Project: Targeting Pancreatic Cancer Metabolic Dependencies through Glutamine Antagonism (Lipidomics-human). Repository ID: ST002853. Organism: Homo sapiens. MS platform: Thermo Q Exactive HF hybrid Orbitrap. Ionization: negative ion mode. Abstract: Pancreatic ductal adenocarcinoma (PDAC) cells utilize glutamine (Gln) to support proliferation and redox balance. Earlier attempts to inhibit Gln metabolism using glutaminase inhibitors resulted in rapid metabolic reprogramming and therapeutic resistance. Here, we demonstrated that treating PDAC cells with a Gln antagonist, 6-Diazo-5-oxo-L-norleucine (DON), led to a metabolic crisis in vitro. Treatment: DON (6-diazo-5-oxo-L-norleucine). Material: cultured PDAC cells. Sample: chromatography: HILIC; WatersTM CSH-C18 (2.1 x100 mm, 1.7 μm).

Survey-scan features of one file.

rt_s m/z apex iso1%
35 77.7307 3.9e4 -
35 97.0393 3.7e4 -
35 162.0768 3.5e4 -
35 204.0878 3.4e4 -
35 173.0452 3.4e4 -
35 116.0241 3.2e4 -
35 158.0456 3.1e4 -
35 174.0777 3.0e4 -
35 161.0463 3.0e4 -
35 201.0768 2.9e4 -
35 191.0925 2.9e4 -
35 183.0661 2.9e4 -
35 252.0991 2.8e4 -
35 135.0668 2.8e4 -
35 135.0548 2.8e4 -
35 89.0132 2.8e4 -
35 160.0511 2.8e4 -
35 184.0613 2.7e4 -
35 237.0883 2.6e4 -
35 176.0825 2.5e4 -
35 211.0725 2.5e4 -
35 255.0987 2.5e4 -
35 203.0924 2.4e4 -
35 77.7191 2.4e4 -
35 188.0564 2.4e4 -
35 151.0610 2.4e4 -
35 117.0192 2.3e4 -
35 174.0669 2.1e4 -
35 241.0833 2.1e4 -
35 158.0706 2.0e4 -
36 77.7539 3.8e4 -
36 161.0821 3.1e4 -
36 84.0191 2.7e4 -
36 164.0825 2.5e4 -
36 230.1035 2.3e4 -
39 77.7304 2.1e4 -
41 123.0551 1.3e5 -
41 90.0085 1.1e5 8
41 124.0503 9.7e4 -
41 107.0552 9.0e4 -
41 96.0553 8.2e4 -
41 108.0383 8.1e4 -
41 172.0619 6.5e4 -
41 149.0461 5.0e4 -
41 173.0827 4.8e4 -
41 119.0600 3.6e4 -
41 117.0195 3.6e4 -
41 77.7193 2.4e4 -
41 132.0828 2.4e4 -
41 160.0610 2.3e4 -
41 109.0599 2.3e4 -
41 133.0400 2.2e4 -
41 121.5151 2.1e4 -
41 196.0625 2.0e4 -
42 121.4484 3.1e4 -
42 214.0722 2.9e4 -
42 116.0240 2.6e4 -
43 188.9385 4.1e4 -
43 94.9629 3.4e4 -
43 204.9122 2.7e4 -
45 106.0202 1.3e5 -
45 169.0973 7.0e4 -
46 156.9422 7.6e4 -
46 149.0454 5.0e4 -
46 194.9055 2.9e4 -
46 167.0570 2.8e4 -
46 485.8762 2.6e4 -
46 191.0935 2.5e4 -
46 77.7191 2.5e4 -
46 113.0540 2.2e4 -
47 106.0206 1.2e5 -
47 147.0664 1.1e5 -
47 160.0624 2.4e4 -
47 200.0939 2.2e4 -
50 135.0661 3.2e4 -
50 107.0242 3.0e4 -
50 206.0466 2.3e4 -
50 91.0369 2.1e4 -
51 134.0347 1.4e5 -
51 108.0190 7.9e4 -
51 190.0726 7.1e4 -
51 172.0623 6.7e4 -
51 198.0777 5.7e4 -
51 121.4934 3.9e4 -
51 200.0931 3.8e4 -
51 77.7303 3.2e4 -
51 228.0880 3.1e4 -
51 243.0989 2.9e4 -
51 161.0826 2.9e4 -
51 183.0671 2.7e4 -
51 133.0589 2.7e4 -
51 164.0814 2.7e4 -
51 121.0279 2.6e4 -
51 239.1040 2.4e4 -
51 111.0551 2.4e4 -
51 112.0718 2.3e4 -
51 173.0463 2.2e4 -
51 148.0612 2.2e4 -
51 110.0429 2.2e4 -
51 156.0561 2.1e4 -
51 77.7639 2.1e4 -
52 114.9350 8.4e4 -
52 121.4944 6.0e4 -
52 154.9458 5.4e4 -
52 121.4507 4.9e4 -
52 77.7312 4.6e4 -
52 134.0457 4.5e4 -
52 77.7537 4.5e4 -
52 135.9696 3.8e4 -
52 121.4722 3.5e4 -
52 77.7646 3.4e4 -
52 187.0620 3.3e4 -
52 485.8831 3.0e4 -
52 165.0776 2.9e4 -
52 170.9963 2.8e4 -
52 121.4282 2.4e4 -
52 146.0343 2.4e4 -
52 261.1856 2.2e4 -
52 220.9351 2.2e4 -
52 100.9847 2.1e4 -
52 312.0102 2.0e4 -
54 189.0776 5.6e4 -
54 174.0781 2.3e4 -
55 156.9421 5.3e4 -
55 146.0716 3.8e4 -
55 184.0621 2.7e4 -
55 77.7526 2.5e4 -
56 106.0589 6.6e4 11
56 121.4492 4.0e4 -
56 134.0710 2.5e4 -
56 204.0888 2.3e4 -
56 121.4267 2.2e4 -
58 82.0286 5.6e4 -
58 134.0464 2.6e4 -
63 157.1223 9.2e4 -
63 121.4912 2.6e4 -
65 121.4467 2.9e4 -
65 91.0056 2.2e4 -
65 198.9531 2.1e4 -
65 121.0397 2.0e4 -
66 177.0775 6.3e4 -
66 175.0617 5.9e4 -
66 107.0240 4.3e4 -
66 202.0729 3.6e4 -
66 119.0605 2.8e4 -
66 77.7519 2.8e4 -
67 68.0130 3.7e4 -
69 106.0594 1.2e5 -
69 107.0548 5.0e4 -
69 77.7291 2.3e4 -
70 162.0666 5.0e4 -
70 179.0554 2.5e4 -
71 169.0974 6.5e4 -
73 122.9662 6.2e4 -
73 154.9464 5.4e4 -
73 146.9645 4.4e4 -
73 121.4931 4.2e4 -
73 77.7528 3.5e4 -
73 121.4501 3.0e4 -
73 121.4705 2.6e4 -
73 77.7188 2.3e4 -
73 121.5150 2.2e4 -
73 77.7305 2.1e4 -
77 121.4475 2.6e4 -
78 121.0283 2.7e4 -
78 138.0664 2.5e4 -
79 107.0554 5.0e4 -
79 190.0730 4.4e4 -
79 121.4460 2.8e4 -
79 121.4898 2.4e4 -
79 77.7280 2.4e4 -
82 114.9350 8.5e4 -
82 107.0149 6.3e4 -
82 94.9625 3.5e4 -
82 91.0051 2.4e4 -
83 179.0560 2.7e4 -
83 125.8985 2.1e4 -
83 77.7515 2.1e4 -
83 77.7630 2.1e4 -
85 162.9592 1.4e5 -
85 105.9348 9.9e4 -
86 106.0599 1.0e5 -
86 114.9352 7.5e4 -
86 112.9844 3.5e4 -
86 94.9964 3.3e4 -
86 121.4913 2.3e4 -
92 188.9385 5.5e4 -
92 77.7296 2.3e4 -
93 122.0347 7.6e4 -
93 108.0189 3.9e4 -
93 121.4930 3.4e4 -
93 77.7524 2.6e4 -
93 210.0782 2.3e4 -
93 108.0553 2.2e4 -
95 156.9422 6.4e4 -
95 157.1224 6.0e4 -
95 169.0973 5.9e4 -
95 146.9651 4.8e4 -
95 121.0282 3.1e4 -
99 107.0548 4.6e4 -
99 94.9959 3.4e4 -
100 106.0594 1.1e5 -
102 107.0555 5.3e4 -
102 107.0236 2.6e4 -
102 161.0463 2.3e4 -
103 107.0155 4.5e4 -
103 144.0559 3.2e4 -
103 184.0618 2.3e4 -
103 204.0879 2.2e4 -
103 121.4710 2.1e4 -
104 106.0203 1.0e5 -
104 121.4491 4.2e4 -
104 107.9328 3.5e4 -
104 167.0568 2.9e4 -
104 204.9123 2.8e4 -
104 228.0887 2.5e4 -
104 485.8776 2.3e4 -
106 114.9351 8.7e4 -
106 94.9630 3.4e4 -
107 106.0596 9.3e4 -
108 159.0667 6.8e4 -
108 135.0660 2.5e4 -
110 169.0973 5.4e4 -
110 122.9662 5.4e4 -
110 177.0770 4.4e4 -
110 77.7304 4.0e4 -
110 121.4933 4.0e4 -
110 77.7532 3.3e4 -
110 77.7189 2.9e4 -
110 170.9959 2.9e4 -
110 121.4272 2.6e4 -
110 121.5153 2.6e4 -
111 156.9423 6.0e4 -
111 258.9200 3.2e4 -
114 106.0199 1.1e5 -
114 114.9349 6.5e4 -
114 112.9843 2.7e4 -
115 147.0663 8.5e4 -
115 121.4503 2.7e4 -
115 183.0662 2.3e4 -
118 122.0347 9.3e4 -
118 82.0286 5.6e4 -
118 121.0394 3.4e4 -
118 108.0555 3.4e4 -
118 116.0243 2.9e4 -
119 154.9461 6.3e4 -
119 194.9050 3.1e4 -
119 134.0463 2.8e4 -
119 121.4483 2.6e4 -
119 121.4931 2.4e4 -
119 146.0716 2.4e4 -
122 77.7310 2.0e4 -
124 121.4933 3.2e4 -
124 68.0130 3.0e4 -
124 77.7302 2.9e4 -
124 204.0884 2.9e4 -
124 161.0826 2.5e4 -
124 91.0366 2.5e4 -
124 148.0623 2.3e4 -
124 202.0732 2.2e4 -
126 156.9422 5.2e4 -
126 146.9652 3.3e4 -
127 121.4937 3.0e4 -
129 184.0621 2.6e4 -
130 89.0132 3.8e4 -
130 187.0615 3.5e4 -
130 185.0826 3.2e4 -
130 194.9054 2.9e4 -
130 119.0604 2.8e4 -
130 196.0622 2.6e4 -
130 107.9331 2.3e4 -
131 169.0973 4.7e4 -
131 170.9963 3.0e4 -
133 94.9963 3.1e4 -
134 132.8664 3.2e4 -
135 671.4455 6.5e4 73
135 684.4535 4.2e4 -
135 567.8560 2.0e4 -
137 685.4605 7.7e4 85
138 123.9008 1.1e5 -
138 698.4678 4.2e4 75
138 138.0664 2.9e4 -
139 107.0545 3.9e4 -
139 684.9537 3.2e4 -
139 125.8988 2.6e4 -
141 165.0765 2.0e4 -
142 771.5154 8.6e4 45
142 719.4843 8.2e4 -
142 889.5779 8.0e4 67
142 77.7525 7.2e4 -
142 107.0156 7.1e4 -
142 819.5161 4.9e4 61
142 165.0774 3.3e4 -
142 801.5627 3.0e4 -
142 161.0456 2.9e4 -
142 162.0778 2.9e4 -
142 134.0710 2.9e4 -
142 148.0616 2.4e4 -
142 135.0298 2.1e4 -
144 121.4917 1.0e5 -
144 758.4944 7.5e4 -
144 239.1392 4.0e4 -
144 799.5477 3.7e4 -
144 93.0175 2.8e4 -
144 188.0562 2.5e4 -
146 147.0662 1.4e5 -
146 77.7525 1.4e5 -
146 77.7291 9.6e4 -
146 229.0835 4.8e4 -
146 465.3020 4.8e4 -
146 230.1040 4.5e4 -
148 77.7638 1.0e5 -
148 381.2454 1.0e5 -
148 379.7520 9.7e4 50
148 508.4715 8.0e4 39
148 393.2611 6.4e4 -
148 485.7058 5.7e4 -
148 337.3100 5.7e4 -
148 393.7677 5.6e4 -
148 720.4864 5.0e4 62
148 293.1782 5.0e4 -
148 859.5297 4.6e4 -
148 455.2543 4.6e4 -
148 506.4565 4.3e4 -
148 499.3779 4.2e4 -
148 611.5234 3.8e4 -
148 751.5444 3.1e4 -
149 786.5261 1.4e5 57
149 121.4504 1.3e5 -
149 121.4525 1.3e5 -
149 77.7202 1.3e5 -
149 121.4287 1.1e5 -
149 197.0262 1.0e5 -
149 722.5100 9.0e4 44
149 365.3415 9.0e4 -
149 239.0587 7.7e4 -
149 673.4796 7.2e4 34
149 645.4481 6.7e4 -
149 367.3570 6.5e4 -
149 77.7089 6.4e4 -
149 653.2991 6.3e4 -
149 77.7599 6.1e4 -
149 326.5791 5.9e4 -
149 365.7363 5.8e4 -
149 407.2946 5.6e4 -
149 764.5227 5.4e4 -
149 329.2479 4.9e4 -
149 421.2258 4.3e4 -
149 79.9547 4.1e4 -
149 865.5690 4.1e4 -
149 77.7412 4.0e4 -
149 121.4976 3.9e4 -
149 395.3883 3.7e4 -
149 77.7346 3.5e4 -
149 726.5419 3.5e4 -
149 891.5895 2.9e4 -
151 77.7310 1.4e5 -
151 395.2940 1.4e5 -
151 77.7655 1.3e5 -
151 761.5139 1.3e5 -
151 538.5192 1.2e5 53
151 887.5601 1.2e5 -
151 77.7321 1.2e5 -
151 780.5719 1.1e5 56
151 393.3726 1.0e5 -
151 789.5463 1.0e5 -
151 688.4888 1.0e5 61
151 121.4715 9.9e4 -
151 732.4798 9.8e4 56
151 752.5413 9.4e4 35
151 486.0628 9.2e4 -
151 165.0396 8.6e4 -
151 564.5340 7.0e4 -
151 116.9331 6.9e4 -
151 419.2554 6.9e4 -
151 77.7075 6.6e4 -
151 415.2780 6.4e4 -
151 804.5731 6.3e4 60
151 776.5434 6.2e4 -
151 699.5577 5.9e4 -
151 121.4836 5.9e4 -
151 121.5005 5.9e4 -
151 323.7972 5.8e4 -
151 699.4949 5.7e4 -
151 327.2317 5.7e4 -
151 77.7759 5.5e4 -
151 121.4546 5.3e4 -
151 121.4057 4.8e4 -
151 309.8700 4.4e4 -
151 341.1782 4.4e4 -
151 438.2995 4.3e4 -
151 185.0061 4.2e4 -
151 312.4742 4.2e4 -
151 93.4797 4.1e4 -
151 360.3259 4.0e4 -
151 77.7699 4.0e4 -
151 77.6969 3.9e4 -
151 77.7495 3.8e4 -
151 423.3580 3.5e4 -
153 77.7539 1.3e5 -
